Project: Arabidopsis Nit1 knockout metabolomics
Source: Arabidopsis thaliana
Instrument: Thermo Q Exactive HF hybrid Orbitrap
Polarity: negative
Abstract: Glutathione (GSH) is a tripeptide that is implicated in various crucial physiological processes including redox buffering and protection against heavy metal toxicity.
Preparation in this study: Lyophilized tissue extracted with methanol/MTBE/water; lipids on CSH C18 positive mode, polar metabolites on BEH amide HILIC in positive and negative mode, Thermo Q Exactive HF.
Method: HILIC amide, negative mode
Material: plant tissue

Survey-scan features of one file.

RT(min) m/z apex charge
1.29 127.0390 5.8e5 -
1.29 321.0618 4.7e5 -
1.29 71.0125 4.5e5 -
1.29 319.1205 3.9e5 -
1.29 169.0498 3.2e5 -
1.29 169.0134 3.2e5 -
1.29 363.0721 3.1e5 -
1.29 198.0401 2.9e5 -
1.29 193.0501 2.7e5 -
1.30 185.0085 6.1e5 -
1.30 229.0352 5.4e5 -
1.30 227.1287 3.4e5 -
1.31 100.9324 1.3e6 -
1.31 282.0663 1.3e6 -
1.31 128.9818 7.1e5 1
1.31 180.0151 6.7e5 -
1.31 294.0090 4.8e5 -
1.31 179.0377 4.7e5 -
1.31 196.9756 4.0e5 -
1.31 160.8411 3.6e5 -
1.31 157.0497 9.8e5 -
1.31 236.0961 5.2e5 -
1.31 277.0753 3.0e5 -
1.31 209.9893 2.8e5 -
1.31 113.0595 2.7e5 -
1.32 128.9818 1.8e6 1
1.32 197.8074 1.3e6 -
1.32 371.9687 1.0e6 1
1.32 93.0333 7.8e5 -
1.32 242.9757 5.7e5 -
1.32 224.9530 5.3e5 -
1.32 80.9461 4.4e5 -
1.32 131.0703 3.8e5 -
1.33 128.0342 2.3e6 -
1.33 126.9518 2.0e6 -
1.33 508.9953 1.9e6 1
1.33 228.1603 1.5e6 -
1.33 195.8103 9.8e5 -
1.33 201.1127 7.6e5 -
1.33 226.9782 6.2e5 -
1.33 225.1129 5.4e5 -
1.33 248.9603 4.2e5 -
1.33 152.0343 3.6e5 -
1.33 305.2157 3.0e5 -
1.33 309.1532 2.6e5 1
1.33 519.1148 2.6e5 -
1.34 444.0786 1.8e6 1
1.34 193.0135 5.7e5 -
1.34 321.0617 4.9e5 -
1.34 291.2001 4.7e5 1
1.34 281.0667 4.6e5 -
1.34 154.9833 3.4e5 -
1.34 112.9807 2.9e5 3
1.34 134.8936 2.7e5 -
1.34 363.0727 2.6e5 -
1.34 165.0184 2.6e6 1
1.34 113.9946 7.2e5 -
1.34 224.8032 3.1e5 -
1.35 315.0294 2.7e6 1
1.35 138.0550 2.5e6 -
1.35 397.0890 2.3e6 -
1.35 277.1843 1.0e6 -
1.35 319.0857 7.1e5 -
1.35 182.0452 6.2e5 -
1.35 234.0770 3.6e5 -
1.35 216.0662 3.5e5 -
1.36 285.0188 3.4e6 -
1.36 178.0172 2.5e6 -
1.36 190.0537 1.6e6 -
1.36 279.0908 1.3e6 -
1.36 82.9528 1.3e6 -
1.36 173.0811 1.1e6 -
1.36 99.0074 1.0e6 1
1.36 177.0397 8.7e5 -
1.36 261.1344 8.5e5 -
1.36 265.9986 8.4e5 -
1.36 176.0379 7.5e5 -
1.36 166.0501 6.7e5 -
1.36 225.0192 6.5e5 -
1.36 159.0654 6.5e5 -
1.36 219.1057 6.4e5 -
1.36 231.0122 5.2e5 -
1.36 139.0059 5.1e5 -
1.36 84.9499 4.5e5 -
1.36 155.0340 4.4e5 -
1.36 341.1792 3.8e5 -
1.36 305.1066 3.5e5 -
1.36 125.0233 2.7e5 -
1.37 117.0181 3.6e6 -
1.37 126.9039 3.1e6 -
1.37 185.0271 2.2e6 -
1.37 433.0568 2.1e6 -
1.37 240.0191 1.8e6 -
1.37 199.0065 1.7e6 -
1.37 72.9918 1.7e6 -
1.37 327.9325 1.6e6 -
1.37 281.1065 1.5e6 -
1.37 313.0568 1.4e6 -
1.37 419.0417 8.8e5 -
1.37 361.0949 8.3e5 -
